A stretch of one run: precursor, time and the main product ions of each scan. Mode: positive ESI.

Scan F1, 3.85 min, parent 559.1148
WEAK, <15% at m/z 222.079,237.064,255.077,285.037,289.113,303.032,323.062,383.002,385.081.
STRONG, >15% at m/z 221.073,223.088,254.068,383.078,384.079.

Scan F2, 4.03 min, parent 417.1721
WEAK, <15% at m/z 147.083,177.061,191.153,195.074,196.147,223.155,227.085,242.153,245.173,259.089,327.685,356.190,415.217.
STRONG, >15% at m/z 241.142.

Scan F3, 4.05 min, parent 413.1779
WEAK, <15% at m/z 109.107,119.091,141.021,167.022,202.154,219.092,237.144,275.111.
STRONG, >15% at m/z 127.116,145.125,201.152,223.050,241.137,293.118.

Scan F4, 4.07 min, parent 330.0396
WEAK, <15% at m/z 159.984,172.956,174.955,186.973,188.972,257.005,330.038.
STRONG, >15% at m/z 158.979,160.976,256.005,258.003.

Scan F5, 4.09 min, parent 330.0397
WEAK, <15% at m/z 159.982,161.979,172.959,186.972,188.971,257.009,258.002,330.039.
STRONG, >15% at m/z 158.979,160.976,256.005.

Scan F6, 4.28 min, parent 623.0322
WEAK, <15% at m/z 289.946,331.954,351.961,353.953,541.008.
STRONG, >15% at m/z 393.970,413.980,415.976,455.991,475.994,477.990,540.005,558.016,623.032.

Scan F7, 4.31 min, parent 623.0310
WEAK, <15% at m/z 289.945,331.954,351.960,413.977,457.984.
STRONG, >15% at m/z 393.973,415.972,455.989,475.995,477.990,540.005,541.014,558.016,623.031.

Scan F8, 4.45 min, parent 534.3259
WEAK, <15% at m/z 121.102,141.022,251.240,262.252,263.237,268.256,280.200,323.277,324.286,340.282,342.303.
STRONG, >15% at m/z 280.263,281.269,322.272.

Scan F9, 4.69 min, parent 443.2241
WEAK, <15% at m/z 95.088,121.105,147.134,162.996,229.180,245.156,247.182,269.138,283.147,441.244.
STRONG, >15% at m/z 199.018,267.193,268.193,269.173.

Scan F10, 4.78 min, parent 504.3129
STRONG, >15% at m/z 126.026,145.103,157.105,159.119,161.136,173.136,199.149,211.154,213.167,253.193,255.213,256.000,379.300,504.311.

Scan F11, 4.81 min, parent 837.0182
WEAK, <15% at m/z 379.298,502.298,503.299,506.318,520.305,521.308,524.327,525.327,540.336,541.336.
STRONG, >15% at m/z 504.313,505.316,522.323,523.327.

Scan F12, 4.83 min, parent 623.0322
WEAK, <15% at m/z 269.940,289.943,331.956,351.959,413.976,415.970,541.007.
STRONG, >15% at m/z 393.970,455.988,475.992,477.990,540.007,558.017,623.032.

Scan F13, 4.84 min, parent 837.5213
WEAK, <15% at m/z 505.313,524.325,538.321.
STRONG, >15% at m/z 502.304,504.311,520.310,521.315,522.321,523.327,540.331,560.301,562.315,580.283,580.333.

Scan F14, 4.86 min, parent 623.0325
WEAK, <15% at m/z 289.945,331.955,351.959,415.974,457.984,541.006.
STRONG, >15% at m/z 393.971,413.975,455.989,475.994,477.989,540.006,558.016,623.032.

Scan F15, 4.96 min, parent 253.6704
WEAK, <15% at m/z 105.075,109.104,145.103,149.136,175.149,187.153,201.166.
STRONG, >15% at m/z 126.026,133.104,135.120,147.119,159.121,161.135,173.135.

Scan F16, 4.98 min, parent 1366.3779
WEAK, <15% at m/z 526.337,543.354,566.337,1084.700.
STRONG, >15% at m/z 506.327,507.331,524.340,525.343,542.349,564.334,565.339,1083.705,1105.684,1106.693.

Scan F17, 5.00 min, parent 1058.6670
WEAK, <15% at m/z 504.312,508.323,524.338.
STRONG, >15% at m/z 506.329,507.334.

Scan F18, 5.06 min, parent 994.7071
WEAK, <15% at m/z 381.318,506.214,508.335,509.326,524.340.
STRONG, >15% at m/z 506.328,507.333.

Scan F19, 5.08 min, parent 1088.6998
WEAK, <15% at m/z 509.331,524.338,525.342,526.340.
STRONG, >15% at m/z 506.328,507.331,508.330.

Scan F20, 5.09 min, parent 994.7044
WEAK, <15% at m/z 201.167,330.173,356.193,381.317,509.330,524.345.
STRONG, >15% at m/z 506.329,507.331,508.332.

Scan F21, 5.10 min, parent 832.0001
WEAK, <15% at m/z 201.169,215.178,356.198,381.310,508.319,524.332,528.313,544.257,544.290,546.319,564.328,565.331.
STRONG, >15% at m/z 506.329,507.325.

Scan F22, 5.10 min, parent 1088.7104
WEAK, <15% at m/z 509.330,524.338,525.342,526.340.
STRONG, >15% at m/z 506.328,507.331,508.330.

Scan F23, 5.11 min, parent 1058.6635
WEAK, <15% at m/z 250.115,264.125,330.179,504.313,507.239,508.334,524.339,525.335.
STRONG, >15% at m/z 506.326,507.330.

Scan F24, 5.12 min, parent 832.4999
WEAK, <15% at m/z 215.179,250.118,381.315,508.345,524.341,528.312,544.281,546.324,547.321,565.340,586.308.
STRONG, >15% at m/z 506.332,507.333,564.329.

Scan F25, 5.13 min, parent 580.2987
WEAK, <15% at m/z 139.114,202.158,204.135,260.159,544.233,563.289.
STRONG, >15% at m/z 201.153,203.126,241.147,259.156,385.255,544.276,562.273,580.297.

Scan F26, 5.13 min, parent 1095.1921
WEAK, <15% at m/z 506.218,508.337,509.336,525.348,526.340,542.351,543.346,546.323,565.336,566.324.
STRONG, >15% at m/z 506.329,507.334,524.340,564.331.

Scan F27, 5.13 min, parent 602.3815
WEAK, <15% at m/z 126.022,149.137,161.133,175.154,189.168,203.179,250.111,425.258,508.340.
STRONG, >15% at m/z 201.164,215.181,381.312,506.327,507.333.

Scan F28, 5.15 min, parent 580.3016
WEAK, <15% at m/z 175.152,201.153,203.126,241.145,259.153,260.162,385.259,544.272,545.287,562.201,563.294,564.275.
STRONG, >15% at m/z 562.283,580.298.

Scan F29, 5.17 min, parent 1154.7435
WEAK, <15% at m/z 383.332,508.325,524.337,525.333,542.347.
STRONG, >15% at m/z 506.328,507.331.

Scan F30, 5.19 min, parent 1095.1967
WEAK, <15% at m/z 508.326,509.331,525.345,542.346,543.352,546.316,547.318,566.335,1083.694.
STRONG, >15% at m/z 506.328,507.331,524.339,564.332,565.336.

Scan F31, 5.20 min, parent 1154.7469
WEAK, <15% at m/z 383.333,398.338,416.346,508.331,509.336,524.341,525.348,526.343.
STRONG, >15% at m/z 506.328,507.333.

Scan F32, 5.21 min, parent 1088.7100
WEAK, <15% at m/z 381.315,509.331,524.339,525.341,526.342.
STRONG, >15% at m/z 506.328,507.332,508.330.

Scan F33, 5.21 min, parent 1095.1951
WEAK, <15% at m/z 506.231,508.328,522.325,525.315,525.348,528.309,542.353,546.320,566.331.
STRONG, >15% at m/z 506.330,507.331,524.336,564.333,565.335.

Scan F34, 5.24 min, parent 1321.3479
WEAK, <15% at m/z 506.212,508.328,509.321,526.336,543.358,544.355,1083.704,1084.699,1085.709.
STRONG, >15% at m/z 506.328,507.329,524.339,525.342,542.349.

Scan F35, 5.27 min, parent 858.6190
WEAK, <15% at m/z 123.125,201.169,203.144,215.181,250.113,257.225,381.297,396.219,506.209,508.327,509.341,528.301.
STRONG, >15% at m/z 506.330,507.327.

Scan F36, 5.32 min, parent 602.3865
WEAK, <15% at m/z 126.027,147.119,161.131,175.152,250.109,344.189,356.186,508.302,508.332.
STRONG, >15% at m/z 201.165,215.182,381.315,506.325,507.333.

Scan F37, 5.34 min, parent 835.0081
WEAK, <15% at m/z 507.245,508.338,529.315,544.275,547.327,564.228,566.341,586.316.
STRONG, >15% at m/z 506.329,507.333,528.307,546.320,564.331,565.332.

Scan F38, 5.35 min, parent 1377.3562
WEAK, <15% at m/z 508.329,526.344,543.354,566.335,1083.705,1084.706,1105.685.
STRONG, >15% at m/z 506.330,507.333,524.338,525.341,542.345,564.331,565.335.

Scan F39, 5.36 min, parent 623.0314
WEAK, <15% at m/z 289.945,331.956,351.960,457.988,541.010.
STRONG, >15% at m/z 393.970,413.975,415.971,455.988,475.995,477.989,540.007,558.016,623.031.

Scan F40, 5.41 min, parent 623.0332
WEAK, <15% at m/z 289.943,331.953,351.957,413.976,415.975,478.989,541.009.
STRONG, >15% at m/z 393.971,455.986,475.994,477.989,540.006,558.016,623.030.

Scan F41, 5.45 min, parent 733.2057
WEAK, <15% at m/z 158.972,257.014,423.142,449.205,460.193.
STRONG, >15% at m/z 256.006,258.003,392.136,404.127,422.136,448.203,478.209,479.212,733.203.

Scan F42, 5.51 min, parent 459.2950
WEAK, <15% at m/z 109.107,119.089,121.106,131.039,135.103,141.028,179.046,247.234,248.247,266.257.
STRONG, >15% at m/z 149.137,159.032,177.041,265.255.

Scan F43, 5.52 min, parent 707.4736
WEAK, <15% at m/z 290.138,291.145,303.145,308.142.
STRONG, >15% at m/z 307.139,707.471.

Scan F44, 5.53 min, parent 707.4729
WEAK, <15% at m/z 290.138,291.144,303.147,309.142.
STRONG, >15% at m/z 307.140,308.144,707.472.

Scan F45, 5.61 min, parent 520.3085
STRONG, >15% at m/z 126.024,135.121,145.105,147.120,159.120,161.136,199.151,250.110,269.191,367.302,377.284,395.293,396.294,520.303.

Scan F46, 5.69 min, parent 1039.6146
WEAK, <15% at m/z 377.285,395.293,396.294,502.296,503.293,522.307.
STRONG, >15% at m/z 520.307,521.310.

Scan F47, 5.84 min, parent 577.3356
WEAK, <15% at m/z 149.010,150.002,366.168,400.296,401.288,446.231,528.292,544.307.
STRONG, >15% at m/z 148.006,526.295,527.298.

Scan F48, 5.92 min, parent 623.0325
WEAK, <15% at m/z 289.942,331.956,351.956,415.972,457.983,541.001.
STRONG, >15% at m/z 393.972,413.977,455.987,475.992,477.987,540.007,558.013,623.030.

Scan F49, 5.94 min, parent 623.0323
WEAK, <15% at m/z 165.091,289.943,331.957,351.961,413.978,415.975,541.008.
STRONG, >15% at m/z 393.971,455.988,475.995,477.988,540.005,558.017,623.031.

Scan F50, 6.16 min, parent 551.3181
WEAK, <15% at m/z 141.019,148.007,184.076,339.271,377.267,381.308,493.241,493.314,494.317,530.258,530.334,531.324,532.330.
STRONG, >15% at m/z 551.317.

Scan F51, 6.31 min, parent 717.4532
WEAK, <15% at m/z 177.171,196.094,217.037,373.236,377.261,393.240,404.196,405.314,407.244,528.300,629.332,715.388,715.466.
STRONG, >15% at m/z 717.448.

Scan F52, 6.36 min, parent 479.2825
WEAK, <15% at m/z 95.093,145.104,147.117,149.134,245.228,267.270,285.281,341.158,341.252,342.306,382.319.
STRONG, >15% at m/z 310.308,341.303,381.310.

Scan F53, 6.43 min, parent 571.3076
WEAK, <15% at m/z 140.075,184.072,201.147,223.126,229.174,251.161,395.185,397.288,399.168,427.171,457.311.
STRONG, >15% at m/z 395.274,396.277,571.305.

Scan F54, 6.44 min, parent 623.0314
WEAK, <15% at m/z 289.947,331.959,415.969,457.985,539.912,541.010.
STRONG, >15% at m/z 393.965,413.977,455.988,475.994,477.987,540.005,558.013,623.031.

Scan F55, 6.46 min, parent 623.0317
WEAK, <15% at m/z 165.093,289.940,351.957,541.005.
STRONG, >15% at m/z 331.955,393.971,413.977,415.969,455.993,475.992,477.988,540.007,558.017,623.031.

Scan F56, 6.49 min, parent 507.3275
WEAK, <15% at m/z 119.093,126.030,127.040,163.154,175.152,184.076,199.145,201.164,243.213,244.218,255.211,344.181,379.295.
STRONG, >15% at m/z 507.330.

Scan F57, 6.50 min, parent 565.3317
WEAK, <15% at m/z 149.010,178.999,229.187,507.336,547.319,562.322,563.298.
STRONG, >15% at m/z 148.007,150.006,201.156,528.310,529.314,530.305,565.339.

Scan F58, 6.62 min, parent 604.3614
WEAK, <15% at m/z 98.990,109.103,123.120,155.015,173.023,342.259,367.316.
STRONG, >15% at m/z 148.007,199.023,217.034,341.304,342.306,526.297,527.298.

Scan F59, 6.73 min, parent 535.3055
WEAK, <15% at m/z 107.073,184.053,204.092,244.991,382.327,406.322,407.266,421.318,446.350,530.192.
STRONG, >15% at m/z 184.077,405.315,437.337,438.350.

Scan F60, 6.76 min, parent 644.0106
WEAK, <15% at m/z 199.022,199.995,217.033,307.093,333.137,466.384,467.379,468.381,587.324,641.377.
STRONG, >15% at m/z 333.238,334.245,465.371,586.318.

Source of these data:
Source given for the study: animalia
Acquired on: maXis
Preparation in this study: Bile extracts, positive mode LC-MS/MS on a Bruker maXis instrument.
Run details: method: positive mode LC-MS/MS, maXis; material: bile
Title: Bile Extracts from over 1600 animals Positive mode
